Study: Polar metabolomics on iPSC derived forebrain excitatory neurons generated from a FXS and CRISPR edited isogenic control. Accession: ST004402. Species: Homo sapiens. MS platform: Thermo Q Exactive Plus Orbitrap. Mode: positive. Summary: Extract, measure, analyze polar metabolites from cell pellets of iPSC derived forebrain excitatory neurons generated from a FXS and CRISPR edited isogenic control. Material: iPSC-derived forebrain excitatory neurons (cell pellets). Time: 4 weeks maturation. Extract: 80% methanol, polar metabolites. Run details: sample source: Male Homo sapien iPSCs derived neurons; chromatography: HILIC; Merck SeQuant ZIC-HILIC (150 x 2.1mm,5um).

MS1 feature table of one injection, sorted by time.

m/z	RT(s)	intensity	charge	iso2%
234.918	217	4.1e4	-	-
147.055	217	3.6e4	-	-
139.123	219	1.6e5	-	-
150.128	219	1.6e5	-	-
196.133	219	1.0e5	-	-
251.139	219	6.5e4	-	-
252.159	220	4.3e4	-	-
149.074	220	2.8e4	-	-
180.130	222	1.5e5	-	-
164.930	222	3.8e4	-	-
129.139	222	3.7e4	-	-
302.196	222	3.0e4	-	-
139.050	223	3.1e5	-	-
252.109	223	1.8e5	-	-
178.129	223	1.4e5	-	-
188.164	223	1.1e5	-	-
162.103	223	1.1e5	-	-
259.129	223	8.0e4	-	-
140.107	223	5.4e4	-	-
215.158	223	4.1e4	-	-
295.201	223	3.2e4	-	-
244.154	225	1.2e5	-	-
104.111	225	8.2e4	-	-
133.080	225	4.9e4	-	-
810.598	225	3.7e4	-	-
206.093	226	1.5e5	-	-
169.986	226	3.8e4	-	-
225.123	226	2.8e4	-	-
134.060	227	5.0e5	-	-
199.108	227	4.7e4	-	-
132.081	227	3.9e4	-	-
168.946	227	3.7e4	-	-
136.064	227	3.4e4	-	-
279.101	227	3.3e4	-	-
193.096	227	3.1e4	-	-
118.082	229	6.8e4	-	-
93.045	229	5.9e4	-	-
137.107	229	4.6e4	-	-
105.074	229	4.2e4	-	-
85.040	229	4.1e4	-	-
